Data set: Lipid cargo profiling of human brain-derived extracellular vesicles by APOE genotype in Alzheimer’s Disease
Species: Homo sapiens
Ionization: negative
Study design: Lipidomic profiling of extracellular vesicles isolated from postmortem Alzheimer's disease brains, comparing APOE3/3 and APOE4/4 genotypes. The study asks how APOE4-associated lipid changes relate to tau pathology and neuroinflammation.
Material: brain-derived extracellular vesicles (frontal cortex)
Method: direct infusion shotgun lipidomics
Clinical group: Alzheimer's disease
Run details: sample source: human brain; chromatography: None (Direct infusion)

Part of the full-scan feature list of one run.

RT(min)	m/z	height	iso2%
0.03	620.945	3.2e5	-
0.03	824.665	1.5e5	-
0.03	607.937	1.2e5	-
0.03	936.507	1.2e5	-
0.03	889.629	1.4e6	-
0.03	856.540	6.3e5	-
0.03	905.624	5.4e5	-
0.03	726.546	5.3e5	-
0.03	750.546	5.2e5	-
0.03	766.541	5.1e5	-
0.03	917.661	3.8e5	-
0.03	700.530	3.8e5	-
0.03	733.260	3.5e5	-
0.03	893.624	2.9e5	-
0.03	576.956	2.6e5	-
0.03	830.523	2.6e5	-
0.03	744.557	2.5e5	-
0.03	778.578	2.5e5	-
0.03	791.544	2.0e5	-
0.03	827.563	2.0e5	-
0.03	776.563	1.9e5	-
0.03	908.644	1.9e5	-
0.03	592.950	1.9e5	-
0.03	794.572	1.8e5	-
0.03	921.656	1.8e5	-
0.03	826.681	1.8e5	-
0.03	667.946	1.3e5	-
0.03	808.670	1.1e5	-
0.03	902.504	1.1e5	-
0.03	684.947	1.0e5	-
0.03	812.665	9.7e4	-
0.03	767.941	9.4e4	-
0.03	884.572	9.3e4	-
0.03	674.953	8.7e4	-
0.04	920.928	1.4e5	-
0.04	723.983	8.4e4	-
0.06	692.945	1.4e5	-
0.07	759.943	1.1e5	-
0.07	726.948	9.6e4	-
0.07	807.555	9.6e4	-
0.08	886.847	5.0e5	-
0.08	634.949	1.3e5	-
0.08	854.522	1.2e5	-
0.08	844.609	1.0e5	-
0.08	953.842	9.9e4	-
0.08	810.566	9.4e4	-
0.08	904.934	9.2e4	-
0.09	844.646	4.5e5	-
0.09	852.578	2.7e5	-
0.09	913.584	1.8e5	-
0.09	738.506	1.6e5	-
0.09	888.671	1.4e5	-
0.09	859.665	1.2e5	-
0.09	804.940	1.0e5	-
0.09	914.542	8.8e4	-
0.09	851.529	8.5e4	-
0.10	751.550	2.5e5	-
0.10	849.663	8.4e4	-
0.10	776.438	8.2e4	-
0.10	890.641	5.9e5	-
0.10	837.551	4.1e5	-
0.10	952.839	3.8e5	-
0.10	863.568	3.5e5	-
0.10	852.845	3.1e5	-
0.10	886.610	2.6e5	-
0.10	920.849	2.0e5	-
0.10	659.948	1.7e5	-
0.10	864.653	1.6e5	-
0.10	793.538	1.4e5	-
0.10	850.559	1.4e5	-
0.10	725.940	1.2e5	-
0.10	854.937	1.2e5	-
0.10	954.931	1.1e5	-
0.10	868.608	8.0e4	-
0.11	672.272	8.8e5	-
0.11	860.641	4.8e5	-
0.11	862.657	4.6e5	-
0.11	820.856	2.3e5	-
0.11	716.525	2.2e5	-
0.11	774.546	2.1e5	-
0.11	594.342	1.2e5	-
0.11	609.456	1.2e5	-
0.11	893.540	9.9e4	-
0.12	786.854	4.1e5	-
0.12	642.947	2.0e5	-
0.12	823.585	2.0e5	-
0.12	917.543	1.4e5	-
0.12	790.941	8.6e4	-
0.12	763.512	8.5e4	-
0.13	584.953	2.3e5	-
0.13	609.951	2.3e5	-
0.14	724.950	1.1e5	-
0.14	812.583	1.0e5	-
0.15	713.495	2.1e5	-
0.15	892.933	9.2e4	-
0.15	601.954	8.0e4	-
0.16	767.940	1.2e5	-
0.16	868.536	9.4e4	-
0.16	688.951	9.0e4	-
0.16	608.953	8.3e4	-
0.17	816.534	2.0e5	-
0.17	709.946	1.5e5	-
0.17	987.844	1.3e5	-
0.17	872.677	1.1e5	-
0.17	714.500	9.8e4	-
0.18	812.548	5.1e5	-
0.18	846.551	3.6e5	-
0.18	774.530	3.0e5	-
0.18	858.523	2.8e5	-
0.18	861.644	2.5e5	-
0.18	933.538	2.4e5	-
0.18	919.640	2.0e5	-
0.18	876.626	1.8e5	-
0.18	941.808	1.8e5	-
0.18	858.661	1.7e5	-
0.18	874.656	1.4e5	-
0.18	900.626	1.4e5	-
0.18	676.950	1.4e5	-
0.18	804.541	1.2e5	-
0.18	739.511	1.1e5	-
0.18	822.564	1.1e5	-
0.18	698.288	1.0e5	-
0.18	595.441	9.6e4	-
0.18	896.495	9.1e4	-
0.18	825.582	8.7e4	-
0.19	885.552	4.7e6	-
0.19	789.550	3.9e6	-
0.19	600.514	3.2e6	-
0.19	794.549	3.0e6	31
0.19	835.535	2.9e6	-
0.19	671.269	2.6e6	-
0.19	888.626	2.3e6	-
0.19	906.637	1.2e6	-
0.19	768.533	1.2e6	-
0.19	904.621	9.5e5	-
0.19	765.570	8.6e5	-
0.19	902.642	7.7e5	27
0.19	810.531	7.7e5	-
0.19	701.514	6.2e5	-
0.19	892.621	4.7e5	-
0.19	773.536	3.4e5	-
0.19	815.566	3.2e5	-
0.19	920.653	3.1e5	-
0.19	931.521	2.9e5	-
0.19	863.660	2.8e5	-
0.19	809.554	2.8e5	-
0.19	840.577	2.7e5	-
0.19	726.503	2.6e5	-
0.19	742.541	2.5e5	-
0.19	866.594	2.2e5	-
0.19	864.573	2.2e5	-
0.19	849.644	2.2e5	-
0.19	842.594	2.1e5	-
0.19	602.521	1.8e5	-
0.19	812.510	1.6e5	-
0.19	844.565	1.6e5	-
0.19	914.641	1.4e5	-
0.19	685.611	1.2e5	-
0.19	914.587	1.2e5	-
0.19	918.667	1.1e5	-
0.19	728.526	1.0e5	-
0.19	852.506	1.0e5	-
0.19	711.982	9.6e4	-
0.19	911.566	9.5e4	-
0.19	840.538	9.4e4	-
0.19	851.565	9.4e4	-
0.19	669.298	9.1e4	-
0.19	619.919	9.1e4	-
0.19	938.836	9.0e4	-
0.19	778.518	8.9e4	-
0.19	867.523	8.6e4	-
0.19	764.560	8.4e4	-
0.19	805.505	8.2e4	-
0.19	828.506	8.0e4	-
0.20	932.653	3.6e5	-
0.20	845.649	2.8e5	-
0.20	775.551	2.4e5	-
0.20	878.606	2.3e5	-
0.20	762.523	1.2e5	-
0.20	792.939	1.2e5	-
0.20	725.478	1.2e5	-
0.20	736.507	1.0e5	-
0.20	714.303	8.7e4	-
0.20	828.541	8.4e4	-
0.20	854.557	8.1e4	-
0.21	775.937	1.1e5	-
0.21	737.998	8.5e4	-
0.21	916.522	8.3e4	-
0.22	916.658	6.1e5	-
0.22	857.521	5.9e5	-
0.22	836.582	2.8e5	-
0.22	724.488	1.9e5	-
0.22	846.642	1.7e5	-
0.22	870.553	8.7e4	-
0.22	755.544	8.4e4	-
0.22	760.552	7.9e4	-
0.23	785.555	2.9e5	-
0.23	624.955	1.5e5	-
0.23	803.528	1.0e5	-
0.23	842.936	9.8e4	-
0.23	790.941	9.5e4	-
0.23	838.562	1.3e6	-
0.23	836.540	1.0e6	-
0.23	814.563	6.5e5	-
0.23	747.520	5.2e5	-
0.23	822.582	4.2e5	-
0.23	891.646	3.4e5	-
0.23	825.550	3.2e5	-
0.23	817.582	3.0e5	-
0.23	820.566	2.1e5	-
0.23	933.656	1.9e5	-
0.23	847.554	1.7e5	-
0.23	853.581	1.6e5	-
0.23	867.597	1.3e5	-
0.23	826.519	1.3e5	-
0.23	862.611	1.3e5	-
0.23	866.521	1.2e5	-
0.23	901.548	1.2e5	-
0.23	949.532	1.2e5	-
0.23	877.630	9.7e4	-
0.23	674.369	9.3e4	-
0.23	757.504	8.5e4	-
0.23	872.532	8.4e4	-
0.23	640.950	8.4e4	-
0.24	883.537	3.8e5	-
0.24	847.647	3.6e5	-
0.24	918.637	3.1e5	-
0.24	909.552	2.8e5	-
0.24	725.998	2.4e5	-
0.24	786.569	2.0e5	-
0.24	880.500	1.7e5	-
0.24	820.515	1.6e5	-
0.24	792.557	1.5e5	-
0.24	942.811	1.3e5	-
0.24	626.953	1.3e5	-
0.24	723.480	1.1e5	-
0.24	889.675	1.0e5	-
0.24	562.316	9.7e4	-
0.24	668.380	9.4e4	-
0.24	963.526	8.5e4	-
0.24	558.334	8.4e4	-
0.27	848.546	6.0e5	-
0.27	758.536	4.1e5	-
0.27	932.525	2.2e5	-
0.27	850.561	1.4e5	-
0.27	742.942	1.3e5	-
0.27	619.417	1.2e5	-
0.27	769.504	1.0e5	-
0.27	800.510	9.3e4	-
0.27	914.506	8.3e4	-
0.27	901.629	8.1e4	-
0.28	834.531	4.7e6	-
0.28	887.558	6.8e5	-
0.28	824.547	5.9e5	-
0.28	784.552	5.5e5	-
0.28	800.547	3.2e5	-
0.28	861.552	2.3e5	-
0.28	712.488	2.1e5	-
0.28	822.530	2.0e5	-
0.28	810.567	1.6e5	-
0.28	791.559	1.5e5	-
0.28	882.515	1.5e5	-
0.28	879.609	1.4e5	-
0.28	930.537	1.2e5	-
0.28	949.568	1.2e5	-
0.28	821.537	1.0e5	-
0.28	699.480	9.8e4	-
0.28	865.579	9.8e4	-
0.28	870.516	9.7e4	-
0.28	567.951	9.3e4	-
0.28	630.962	8.9e4	-
0.28	634.338	8.7e4	-
0.28	734.264	8.1e4	-
0.29	684.947	1.2e5	-
0.29	844.537	1.2e5	-
0.29	898.547	8.9e4	-
0.29	723.499	8.6e4	-
0.30	900.527	1.2e5	-
0.30	675.272	8.7e4	-
0.30	776.438	9.7e4	-
0.31	748.525	2.5e5	-
0.32	766.573	3.8e5	-
0.32	813.551	2.4e5	-
0.32	740.502	1.2e5	-
0.33	892.536	1.7e5	-
0.33	617.948	1.3e5	-
0.34	850.526	1.3e5	-
0.34	843.597	1.1e5	-
0.34	886.511	8.7e4	-
0.34	795.520	8.7e4	-
0.35	849.550	3.2e5	-
0.35	841.582	1.7e5	-
0.35	728.526	9.1e4	-
0.36	832.552	3.3e5	-
0.36	725.495	2.5e5	-
0.36	834.566	2.3e5	-
0.36	713.998	1.8e5	-
0.36	728.013	1.2e5	-
0.36	737.495	1.0e5	-
0.36	694.476	9.0e4	-
0.36	650.369	8.5e4	-
0.36	659.521	8.3e4	-
0.36	694.958	8.2e4	-
0.37	743.489	1.0e5	-
0.37	739.006	9.5e4	-
0.37	676.384	7.9e4	-
0.37	788.547	8.3e6	-
0.37	786.531	1.8e6	-
0.37	839.566	6.4e5	-
0.37	760.515	4.2e5	-
0.37	802.562	3.7e5	-
0.37	802.526	2.2e5	-
0.37	810.569	1.4e5	-
0.37	972.837	1.2e5	-
0.37	711.480	1.0e5	-
0.37	583.289	9.5e4	-
0.38	790.555	8.9e5	-
0.38	816.579	5.7e5	-
0.38	811.534	4.1e5	-
0.38	727.005	2.6e5	-
0.38	898.511	1.7e5	-
0.38	874.610	1.4e5	-
0.38	717.943	1.3e5	-
0.38	892.647	1.1e5	-
0.38	797.535	9.7e4	-
0.38	675.942	8.4e4	-
0.38	859.536	8.1e4	-
0.42	876.672	1.3e5	-
0.42	916.522	8.4e4	-
0.45	877.675	9.1e4	-
0.48	845.539	9.2e4	-
0.48	881.522	9.2e4	-
0.55	848.639	2.1e5	-
0.60	792.557	1.1e5	-
0.60	889.674	8.9e4	-
0.71	810.568	7.9e4	-
0.71	727.510	1.6e5	-
0.71	609.951	1.2e5	-
0.71	559.954	1.1e5	-
0.71	641.352	9.9e4	-
0.71	659.948	8.5e4	-
0.84	682.593	5.6e5	-
0.84	602.521	1.3e5	-
0.84	587.502	1.3e5	-
0.84	588.495	1.1e5	-
0.84	876.672	1.0e5	-
0.84	794.570	8.3e4	-
0.84	859.665	8.3e4	-
0.85	844.646	4.5e5	-
0.85	603.514	4.2e5	-
0.85	861.644	2.1e5	-
0.85	751.550	1.4e5	-
0.85	919.640	1.4e5	-
0.85	631.546	9.6e4	-
0.85	774.546	1.4e5	-
0.92	814.563	5.3e5	-
0.92	784.552	4.1e5	-
0.92	880.500	1.6e5	-
0.92	837.585	1.4e5	-
0.92	684.610	1.4e5	-
0.92	655.509	1.3e5	-
0.92	882.515	1.1e5	-
0.92	809.519	1.1e5	-
0.92	737.496	1.0e5	-
0.96	684.589	1.8e5	-
0.96	762.523	1.0e5	-
0.97	600.514	3.2e6	30
0.97	598.499	9.2e5	-
0.97	628.545	6.9e5	-
0.97	808.552	4.5e5	-
0.97	586.498	3.6e5	-
0.97	683.596	3.2e5	-
0.97	774.531	2.4e5	-
0.97	836.582	2.3e5	-
0.97	656.577	1.8e5	29
0.97	834.566	1.5e5	-
0.97	680.512	1.4e5	-
0.97	933.538	1.4e5	-
0.97	941.808	1.3e5	-
0.97	740.502	1.2e5	56
0.97	749.535	1.2e5	-
0.97	850.561	1.1e5	-
0.97	764.525	9.7e4	-
0.97	681.505	9.5e4	-
0.97	745.505	8.8e4	-
0.97	865.506	8.2e4	-
0.98	794.549	2.6e6	32
0.98	825.550	2.5e5	-
0.98	767.567	2.3e5	-
0.98	848.639	2.1e5	-
0.98	849.644	1.9e5	-
0.98	700.530	1.9e5	-
0.98	744.557	1.6e5	-
0.98	716.525	1.5e5	-
0.98	834.624	1.3e5	-
0.98	807.538	9.4e4	-
0.99	888.626	1.7e6	-
0.99	902.642	5.8e5	-
0.99	907.640	4.5e5	-
0.99	863.568	3.0e5	-
